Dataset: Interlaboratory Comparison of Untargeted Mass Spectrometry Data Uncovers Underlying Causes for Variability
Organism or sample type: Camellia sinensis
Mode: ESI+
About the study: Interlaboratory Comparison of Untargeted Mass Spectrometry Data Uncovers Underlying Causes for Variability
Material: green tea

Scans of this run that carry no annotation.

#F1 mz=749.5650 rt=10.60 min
m/z | relative abundance
:-: | :-:
749.5389 | 100
749.6221 | 3
749.4706 | 1
749.4373 | 1

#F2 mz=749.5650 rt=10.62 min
m/z | relative abundance
:-: | :-:
749.5384 | 100
749.6222 | 3
749.4577 | 1

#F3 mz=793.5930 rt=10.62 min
m/z | relative abundance
:-: | :-:
793.5646 | 100
793.6493 | 2
793.4867 | 1
792.5593 | 1

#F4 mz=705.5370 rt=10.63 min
m/z | relative abundance
:-: | :-:
579.3587 | 100

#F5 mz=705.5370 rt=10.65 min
m/z | relative abundance
:-: | :-:
705.5129 | 100
705.5938 | 3
705.1323 | 1
705.4357 | 1

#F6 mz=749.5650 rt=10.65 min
m/z | relative abundance
:-: | :-:
705.4992 | 100

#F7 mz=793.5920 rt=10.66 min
m/z | relative abundance
:-: | :-:
793.5647 | 100
793.4727 | 1
793.6522 | 1
792.5574 | 1

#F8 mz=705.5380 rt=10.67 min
m/z | relative abundance
:-: | :-:
579.3610 | 100

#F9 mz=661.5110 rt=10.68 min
m/z | relative abundance
:-: | :-:
607.3896 | 100
551.3293 | 81

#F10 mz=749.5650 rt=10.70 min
m/z | relative abundance
:-: | :-:
705.5034 | 100
706.4990 | 52
711.5087 | 46
707.5080 | 25

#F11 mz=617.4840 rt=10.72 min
m/z | relative abundance
:-: | :-:
617.4606 | 100
617.5324 | 3
617.3887 | 1

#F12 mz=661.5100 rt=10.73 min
m/z | relative abundance
:-: | :-:
607.3918 | 100
551.3281 | 67
608.3943 | 37
495.2657 | 27
552.3329 | 24

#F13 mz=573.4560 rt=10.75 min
m/z | relative abundance
:-: | :-:
533.4547 | 100

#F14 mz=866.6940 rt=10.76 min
m/z | relative abundance
:-: | :-:
708.6530 | 100
690.6376 | 60

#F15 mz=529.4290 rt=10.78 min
m/z | relative abundance
:-: | :-:
510.4634 | 100
371.1611 | 96
487.2327 | 66
511.4697 | 57

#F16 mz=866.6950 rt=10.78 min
m/z | relative abundance
:-: | :-:
708.6473 | 100
690.6367 | 62

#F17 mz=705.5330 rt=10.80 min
m/z | relative abundance
:-: | :-:
579.3599 | 100
663.4532 | 53
607.3905 | 40
580.3662 | 31
664.4579 | 27
608.3966 | 26
551.3293 | 23
552.3338 | 18
690.6417 | 16

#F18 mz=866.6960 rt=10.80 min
m/z | relative abundance
:-: | :-:
708.6519 | 100
690.6404 | 64
643.5264 | 38

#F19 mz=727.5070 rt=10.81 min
m/z | relative abundance
:-: | :-:
685.4355 | 100
686.4386 | 90
687.4420 | 22
133.0870 | 12
257.1519 | 7
89.0606 | 7
177.1135 | 6
429.0888 | 4
430.0912 | 4
431.0916 | 3
342.0177 | 3
688.4583 | 3
357.1475 | 3
221.0813 | 2
221.1349 | 2
688.4284 | 2
313.3067 | 2
711.5679 | 2
355.0713 | 2
356.0656 | 2
343.0262 | 2

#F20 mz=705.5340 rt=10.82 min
m/z | relative abundance
:-: | :-:
579.3609 | 100
663.4537 | 72
607.3926 | 55
580.3623 | 40
551.3293 | 37
664.4565 | 36
608.3935 | 35
552.3324 | 23
690.6363 | 21
543.5184 | 13

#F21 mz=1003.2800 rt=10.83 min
m/z | relative abundance
:-: | :-:
866.6713 | 100
373.1022 | 96
357.0705 | 90
372.1006 | 80
374.1043 | 64
431.0850 | 58

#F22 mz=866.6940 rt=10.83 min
m/z | relative abundance
:-: | :-:
708.6509 | 100
690.6382 | 48

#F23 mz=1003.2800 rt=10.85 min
m/z | relative abundance
:-: | :-:
866.6713 | 100
373.1011 | 58
371.1075 | 51
837.6054 | 47
447.1222 | 45
372.0994 | 44
867.6735 | 39
374.0992 | 39

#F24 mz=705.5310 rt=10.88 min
m/z | relative abundance
:-: | :-:
663.4524 | 100
579.3604 | 97
607.3912 | 70
580.3607 | 51
608.3937 | 41
664.4593 | 39
551.3298 | 30
552.3317 | 28
690.6379 | 24
150.9261 | 21
495.2623 | 18
283.2636 | 13
609.3989 | 13

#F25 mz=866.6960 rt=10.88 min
m/z | relative abundance
:-: | :-:
708.6521 | 100
690.6381 | 59
643.5179 | 28
641.5172 | 26

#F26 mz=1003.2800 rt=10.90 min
m/z | relative abundance
:-: | :-:
373.1010 | 100
866.6694 | 81
372.1028 | 79
371.1034 | 72
357.0687 | 61
355.0727 | 54
431.0924 | 45
429.0873 | 44
375.0914 | 42
374.1005 | 42
356.0565 | 42
446.1212 | 41
447.1180 | 38
837.5795 | 37

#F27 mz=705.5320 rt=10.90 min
m/z | relative abundance
:-: | :-:
663.4520 | 100
579.3596 | 98
607.3921 | 78
664.4608 | 54
551.3305 | 50
608.3916 | 47
580.3570 | 32
690.6408 | 22
552.3348 | 19
495.2667 | 14

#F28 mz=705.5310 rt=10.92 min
m/z | relative abundance
:-: | :-:
579.3598 | 100
663.4568 | 96
607.3918 | 76
664.4552 | 49
608.3910 | 46
551.3261 | 43
580.3649 | 36
552.3298 | 24
92.0730 | 15
453.2151 | 12
690.6475 | 12
665.4561 | 11

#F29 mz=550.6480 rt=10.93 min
m/z | relative abundance
:-: | :-:
313.1838 | 100
133.0863 | 96
89.0608 | 86
509.5457 | 82
508.5402 | 70
511.4913 | 54
385.1792 | 49
177.1125 | 48
311.2919 | 45
371.1601 | 37
509.2862 | 27
143.9059 | 26
471.3640 | 24
312.3014 | 24
495.2733 | 22
109.1013 | 20

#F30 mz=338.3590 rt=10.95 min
m/z | relative abundance
:-: | :-:
256.2639 | 100
257.2670 | 18
298.3118 | 3
258.2709 | 2
256.3095 | 1

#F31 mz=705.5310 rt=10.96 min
m/z | relative abundance
:-: | :-:
663.4531 | 100
579.3583 | 93
607.3878 | 72
551.3285 | 46
664.4565 | 36
608.3952 | 34
580.3615 | 33
690.6395 | 17
552.3312 | 16
495.2677 | 15
453.2202 | 12
665.4532 | 12

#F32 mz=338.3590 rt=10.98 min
m/z | relative abundance
:-: | :-:
256.2636 | 100
257.2670 | 19
298.3087 | 2
258.2704 | 2
256.3079 | 2

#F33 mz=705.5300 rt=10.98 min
m/z | relative abundance
:-: | :-:
579.3585 | 100
663.4538 | 80
607.3913 | 63
608.3957 | 43
580.3630 | 41
664.4559 | 34
551.3273 | 30
552.3285 | 24
453.2193 | 15
495.2664 | 13
609.4012 | 8

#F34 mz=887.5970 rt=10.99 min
m/z | relative abundance
:-: | :-:
887.5668 | 100
887.6660 | 3
886.5548 | 3
887.4734 | 1
886.6415 | 1

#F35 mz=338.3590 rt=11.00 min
m/z | relative abundance
:-: | :-:
256.2638 | 100
257.2674 | 18
298.3111 | 5
281.0512 | 3
303.3047 | 2
83.0854 | 2
321.3160 | 1
258.2702 | 1

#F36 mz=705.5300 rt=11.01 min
m/z | relative abundance
:-: | :-:
579.3606 | 100
663.4530 | 84
607.3895 | 64
664.4575 | 47
608.3948 | 42
551.3287 | 40
580.3627 | 31
552.3329 | 24
495.2636 | 18
453.2186 | 13
581.3679 | 8
496.2661 | 8

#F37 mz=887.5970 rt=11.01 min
m/z | relative abundance
:-: | :-:
429.0869 | 100

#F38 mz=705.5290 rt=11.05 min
m/z | relative abundance
:-: | :-:
579.3596 | 100
663.4545 | 90
607.3890 | 73
664.4555 | 52
608.3953 | 41
551.3287 | 39
580.3601 | 33
552.3307 | 22
142.9484 | 18
495.2673 | 11
690.6362 | 11
665.4601 | 8
496.2706 | 8
581.3698 | 8

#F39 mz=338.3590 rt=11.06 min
m/z | relative abundance
:-: | :-:
256.2637 | 100
257.2643 | 15
298.3093 | 11
281.0505 | 6
303.3032 | 4
282.0488 | 3
301.0753 | 3
97.1014 | 3
111.1163 | 2
83.0861 | 2
149.1332 | 2
321.3148 | 2
258.2726 | 2
95.0870 | 2
135.1221 | 2
296.2953 | 1

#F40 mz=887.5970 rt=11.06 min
m/z | relative abundance
:-: | :-:
887.5668 | 100
887.6741 | 3
886.5682 | 2
886.5311 | 1

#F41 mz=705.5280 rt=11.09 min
m/z | relative abundance
:-: | :-:
579.3606 | 100
663.4500 | 80
607.3909 | 58
664.4553 | 46
608.3919 | 44
580.3589 | 44
551.3277 | 42
142.9481 | 31
552.3325 | 24
495.2633 | 17
453.2135 | 16
690.6252 | 13
609.3967 | 8

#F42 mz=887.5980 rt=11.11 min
m/z | relative abundance
:-: | :-:
429.0869 | 100

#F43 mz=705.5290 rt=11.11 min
m/z | relative abundance
:-: | :-:
579.3599 | 100
663.4516 | 98
607.3906 | 82
608.3950 | 59
551.3295 | 55
580.3633 | 54
664.4559 | 47
552.3313 | 30
142.9485 | 25
453.2172 | 21
496.2683 | 11
581.3686 | 10
495.2557 | 9
690.6454 | 9

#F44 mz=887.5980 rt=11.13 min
m/z | relative abundance
:-: | :-:
355.0711 | 100

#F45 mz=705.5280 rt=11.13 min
m/z | relative abundance
:-: | :-:
579.3600 | 100
663.4512 | 93
607.3862 | 65
551.3288 | 44
580.3622 | 41
608.3937 | 40
664.4559 | 36
552.3316 | 26
142.9487 | 14
495.2661 | 13
665.4545 | 12
581.3733 | 11
453.2142 | 9
496.2682 | 8
609.3926 | 7

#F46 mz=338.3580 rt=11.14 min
m/z | relative abundance
:-: | :-:
321.3155 | 100
256.2634 | 84
303.3046 | 79
97.1020 | 51
83.0859 | 41
135.1181 | 34
111.1170 | 33
114.0922 | 26
95.0860 | 26
109.1019 | 26
149.1335 | 26
322.3178 | 25
128.1076 | 21
81.0701 | 19
123.1175 | 19
69.0703 | 18
121.1013 | 18
100.0758 | 18
304.3091 | 17
257.2675 | 17
163.1483 | 17
125.0970 | 14
111.0814 | 14
142.1235 | 13
125.1333 | 13
71.0861 | 12
156.1388 | 12
170.1547 | 12

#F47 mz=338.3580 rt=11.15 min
m/z | relative abundance
:-: | :-:
321.3157 | 100
303.3046 | 78
97.1017 | 48
83.0863 | 35
256.2634 | 33
111.1180 | 32
149.1334 | 27
135.1179 | 26
95.0864 | 26
322.3184 | 23
114.0922 | 22
109.1018 | 22
121.1021 | 21
128.1080 | 19
163.1492 | 19
69.0699 | 18
304.3091 | 18
81.0701 | 17
100.0765 | 16
123.1177 | 15
125.1332 | 14
142.1233 | 14
125.0970 | 14
156.1392 | 13
111.0810 | 13
71.0864 | 12
139.1124 | 12
177.1637 | 12

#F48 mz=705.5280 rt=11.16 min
m/z | relative abundance
:-: | :-:
663.4528 | 100
579.3594 | 96
607.3918 | 78
608.3917 | 49
551.3295 | 43
664.4545 | 36
580.3608 | 29
552.3309 | 22
495.2634 | 12
453.2194 | 11
690.6423 | 9
581.3657 | 9
553.3320 | 8
496.2651 | 7
665.4545 | 6

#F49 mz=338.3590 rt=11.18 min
m/z | relative abundance
:-: | :-:
321.3157 | 100
303.3052 | 80
97.1019 | 48
83.0861 | 37
135.1175 | 33
111.1174 | 32
95.0862 | 29
149.1335 | 27
322.3187 | 26
109.1021 | 25
114.0921 | 24
304.3083 | 21
81.0702 | 20
128.1078 | 20
163.1490 | 20
121.1018 | 20
123.1177 | 17
100.0763 | 16
142.1236 | 16
125.1333 | 16
69.0701 | 15
139.1127 | 14
125.0973 | 14
111.0811 | 13
156.1392 | 12
177.1644 | 12
198.1852 | 12
256.2629 | 12

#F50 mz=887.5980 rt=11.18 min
m/z | relative abundance
:-: | :-:
887.5671 | 100
887.6556 | 3
886.5535 | 2
886.6768 | 1

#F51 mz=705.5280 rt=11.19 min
m/z | relative abundance
:-: | :-:
663.4532 | 100
579.3587 | 84
607.3901 | 77
664.4564 | 48
608.3949 | 44
551.3275 | 43
580.3634 | 34
552.3329 | 28
495.2642 | 15
453.2188 | 15
690.6319 | 10
496.2654 | 8
665.4572 | 7
609.3846 | 7
